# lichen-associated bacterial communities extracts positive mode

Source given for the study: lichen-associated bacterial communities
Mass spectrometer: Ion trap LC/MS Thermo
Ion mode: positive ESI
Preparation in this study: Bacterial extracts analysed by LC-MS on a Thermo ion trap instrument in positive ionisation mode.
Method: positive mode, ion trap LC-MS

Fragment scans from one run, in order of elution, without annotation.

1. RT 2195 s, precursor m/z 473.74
	174.95 19
	197.09 10
	197.83 5
	220.95 5
	221.71 7
	238.68 33
	245.92 6
	263.82 5
	270.95 13
	273.95 5
	285.84 13
	288.80 6
	301.82 7
	327.93 7
	332.21 9
	341.87 6
	347.77 5
	356.79 5
	361.22 17
	371.00 7
	383.20 5
	386.29 5
	412.42 5
	415.40 5
	427.42 5
	430.26 13
	430.89 14
	441.21 5
	445.38 27
	446.01 8
	449.22 100
	450.14 24
	455.09 14
	455.94 7
	457.86 9
	458.95 7

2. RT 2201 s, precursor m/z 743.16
	383.16 100
	389.02 4
	391.72 6
	399.14 2
	406.40 2
	408.14 3
	410.76 9
	417.49 13
	419.77 9
	421.39 5
	422.36 19
	423.35 17
	444.89 3
	472.83 7
	475.33 8
	490.68 3
	506.86 5
	585.24 2
	613.11 2
	654.62 6
	692.64 4
	724.28 3
	725.34 16
	743.46 16

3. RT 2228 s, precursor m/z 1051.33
	719.38 7
	833.28 9
	896.94 11
	898.79 15
	904.42 7
	915.41 16
	921.56 6
	962.41 5
	1008.46 4
	1020.21 21
	1033.17 3
	1033.95 12
	1051.18 100

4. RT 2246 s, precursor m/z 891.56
	356.03 8
	430.27 7
	471.40 5
	563.47 8
	598.40 5
	624.27 8
	626.42 14
	628.89 10
	643.69 9
	652.18 9
	659.54 7
	664.38 5
	667.65 7
	691.10 13
	695.15 21
	714.08 6
	727.94 22
	736.41 8
	747.55 7
	749.47 5
	750.32 13
	753.42 6
	756.60 10
	774.57 11
	798.37 12
	819.11 10
	827.62 6
	845.56 10
	853.04 21
	854.41 15
	856.37 15
	860.07 20
	861.28 27
	872.68 16
	873.39 27
	891.62 100

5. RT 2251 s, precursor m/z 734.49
	268.42 2
	284.21 1
	313.20 2
	342.36 1
	349.95 4
	362.54 7
	364.21 1
	368.71 1
	416.35 2
	437.81 4
	450.60 2
	455.92 3
	466.22 12
	478.19 4
	485.71 4
	492.55 4
	497.40 1
	506.08 1
	519.13 1
	521.71 1
	551.39 3
	560.16 2
	615.14 1
	631.65 3
	635.06 2
	653.35 2
	659.54 3
	666.24 2
	672.49 2
	690.23 4
	691.57 2
	698.34 1
	715.29 4
	716.34 4
	726.26 2
	734.44 100

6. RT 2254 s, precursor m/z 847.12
	331.19 10
	402.47 9
	503.55 28
	531.16 12
	547.28 21
	554.13 27
	564.45 46
	567.29 12
	588.61 9
	597.29 20
	598.13 15
	629.59 11
	639.02 11
	673.12 37
	676.16 9
	679.54 27
	708.08 11
	714.74 10
	728.30 38
	732.52 11
	734.07 46
	734.81 15
	760.25 38
	764.68 16
	769.37 11
	771.21 12
	790.36 9
	795.69 36
	802.34 11
	810.45 19
	811.49 28
	816.26 9
	825.90 18
	828.21 74
	829.38 100
	844.94 14

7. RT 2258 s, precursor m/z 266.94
	79.68 7
	99.01 23
	107.16 3
	150.98 4
	154.58 42
	181.12 2
	195.78 4
	205.20 5
	210.12 24
	210.78 100
	224.92 12
	226.91 5
	231.49 2
	248.72 14
	249.38 7
	250.43 4
	251.11 5
	256.76 3
	266.94 10

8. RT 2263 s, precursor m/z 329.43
	97.22 11
	108.61 24
	110.41 6
	120.81 7
	148.89 2
	151.11 11
	153.77 10
	186.73 18
	193.13 7
	194.88 4
	213.06 7
	215.10 4
	225.22 15
	230.29 22
	231.14 13
	239.98 7
	241.99 3
	246.94 11
	249.51 2
	257.42 23
	259.24 10
	267.97 4
	268.84 8
	272.49 40
	281.77 4
	284.05 3
	295.83 3
	298.27 30
	301.21 28
	305.41 4
	311.26 26
	312.21 22
	313.26 20
	322.72 12
	327.41 5
	329.53 100

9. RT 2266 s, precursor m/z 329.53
	170.05 14
	186.17 5
	189.11 11
	196.72 11
	202.74 20
	212.30 12
	237.78 23
	241.19 30
	242.90 18
	269.08 37
	269.89 8
	283.22 12
	284.95 13
	286.43 5
	287.24 31
	299.05 2
	300.02 13
	301.23 46
	302.23 51
	303.47 39
	310.91 28
	311.87 17
	312.60 29
	314.21 36
	325.23 1
	329.35 100

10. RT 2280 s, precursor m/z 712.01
	262.98 34
	361.26 37
	388.98 13
	398.24 25
	401.14 21
	418.51 12
	441.17 26
	454.09 22
	459.48 15
	469.79 40
	493.31 24
	506.29 43
	516.17 27
	526.48 18
	562.50 12
	569.25 22
	570.84 37
	589.17 28
	599.35 17
	611.66 15
	612.46 37
	626.79 23
	635.46 74
	643.02 100
	651.34 19
	667.39 20
	669.18 79
	675.52 12
	676.59 24
	678.52 14
	679.42 15
	681.30 73
	684.22 15
	693.52 60
	694.15 34
	694.88 27

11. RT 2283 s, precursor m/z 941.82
	376.40 1
	616.72 1
	698.41 1
	822.79 1
	868.47 2
	882.18 1
	893.81 1
	895.25 1
	904.63 1
	905.70 1
	922.54 2
	923.87 1
	939.81 1
	941.77 100

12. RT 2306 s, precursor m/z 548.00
	163.24 33
	231.20 12
	233.08 12
	234.93 12
	238.73 10
	275.24 24
	342.23 24
	343.25 35
	347.90 17
	378.08 15
	431.83 9
	435.64 15
	436.51 53
	459.39 12
	461.24 39
	463.30 42
	475.39 69
	476.87 73
	488.49 22
	490.32 12
	497.52 10
	501.44 28
	502.94 46
	504.26 18
	505.18 21
	508.83 60
	509.49 11
	511.21 56
	512.34 40
	516.36 20
	517.34 23
	518.51 10
	519.76 45
	529.17 100
	530.25 76
	546.34 70

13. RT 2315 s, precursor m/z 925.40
	402.89 1
	460.33 1
	576.86 1
	581.31 1
	643.18 1
	661.05 1
	679.11 1
	751.78 1
	793.39 1
	853.87 1
	864.17 1
	868.36 1
	880.55 1
	886.05 1
	889.68 2
	895.94 1
	909.01 1
	925.02 18
	925.68 100

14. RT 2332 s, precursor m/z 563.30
	167.00 3
	184.86 7
	252.89 18
	270.88 16
	272.18 5
	274.75 2
	316.74 4
	338.95 6
	351.02 4
	365.43 5
	368.66 6
	369.39 14
	370.15 4
	379.09 100
	447.17 9
	455.07 50
	456.13 5
	476.97 21
	493.15 2
	563.30 66

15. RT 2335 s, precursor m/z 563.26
	184.89 13
	200.54 3
	252.99 8
	271.12 7
	292.78 4
	333.12 4
	369.16 17
	370.27 2
	379.14 100
	380.09 9
	455.08 36
	477.09 14
	478.27 6
	563.20 42

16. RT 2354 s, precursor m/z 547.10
	181.25 2
	206.14 1
	242.34 2
	258.06 2
	294.30 1
	308.02 2
	317.59 2
	321.53 2
	322.25 2
	358.25 1
	361.95 1
	381.83 2
	383.45 6
	394.70 3
	400.85 2
	403.19 2
	407.88 2
	415.39 2
	419.37 1
	423.08 2
	458.37 4
	473.36 1
	477.64 2
	483.00 4
	487.41 2
	502.51 4
	504.20 3
	510.26 2
	514.24 4
	515.51 5
	516.21 1
	517.98 4
	528.39 15
	529.53 4
	530.51 2
	547.48 100

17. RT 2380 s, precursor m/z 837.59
	488.48 1
	740.20 2
	818.21 1
	834.92 1
	837.69 100

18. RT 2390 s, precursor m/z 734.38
	240.03 1
	333.11 3
	385.07 1
	400.72 1
	415.14 1
	435.07 1
	448.07 1
	456.35 5
	466.14 5
	478.35 10
	523.39 1
	527.00 3
	529.75 2
	547.17 2
	563.38 1
	587.00 1
	589.44 3
	598.59 1
	603.07 1
	605.06 1
	619.41 3
	633.42 2
	647.50 2
	661.43 2
	670.64 1
	675.79 1
	691.46 9
	697.47 3
	698.81 4
	704.16 1
	705.26 1
	706.67 1
	711.37 1
	715.51 12
	716.49 10
	734.49 100

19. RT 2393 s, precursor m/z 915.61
	381.27 1
	449.86 1
	745.25 1
	753.65 10
	841.31 1
	877.46 1
	887.80 1
	896.63 1
	900.05 2
	915.68 100

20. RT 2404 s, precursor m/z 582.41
	269.82 11
	276.96 100
	288.96 18
	290.78 9
	296.17 10
	318.74 6
	324.86 33
	326.77 45
	342.18 7
	343.80 39
	357.77 6
	359.30 28
	408.15 15
	414.81 6
	423.29 4
	453.07 14
	463.41 14
	469.35 3
	470.74 18
	479.32 10
	484.11 7
	496.01 12
	507.47 16
	508.60 23
	525.80 59
	535.86 11
	536.94 8
	538.18 50
	539.85 4
	563.41 72
	564.40 54
	572.29 32
	576.62 53
	579.36 24
	582.41 55

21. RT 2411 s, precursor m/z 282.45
	121.26 7
	158.96 2
	160.53 5
	161.21 24
	171.83 6
	172.60 1
	181.13 6
	183.45 9
	201.00 10
	213.52 30
	216.07 7
	217.52 4
	218.99 15
	220.99 18
	224.87 5
	226.89 6
	229.68 16
	235.02 6
	235.72 5
	239.82 8
	241.92 17
	253.98 6
	255.13 2
	256.04 5
	258.69 59
	259.57 19
	265.15 15
	268.90 17
	272.64 3
	274.97 12
	278.45 7
	279.81 13
	282.73 100

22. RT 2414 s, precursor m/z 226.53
	72.73 5
	100.04 4
	131.61 19
	147.09 7
	154.68 30
	170.03 9
	172.79 6
	176.41 15
	182.73 33
	184.94 23
	188.61 53
	198.81 36
	201.13 34
	202.69 49
	207.54 24
	208.60 42
	215.16 48
	220.11 81
	220.84 35
	221.66 7
	223.65 6
	226.85 100

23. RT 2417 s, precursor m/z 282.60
	109.00 9
	114.86 7
	119.82 3
	140.94 7
	184.82 10
	198.81 49
	199.72 3
	200.40 2
	201.59 8
	208.51 9
	210.54 8
	216.81 10
	218.69 11
	219.64 7
	222.79 27
	235.06 5
	238.20 8
	240.92 16
	241.74 7
	243.35 5
	249.82 12
	251.13 2
	254.17 41
	258.56 47
	259.50 11
	261.35 2
	263.27 16
	264.19 3
	268.03 51
	269.32 16
	270.15 14
	271.10 5
	280.00 29
	282.32 100

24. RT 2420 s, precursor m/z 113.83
	70.28 100
	99.15 23
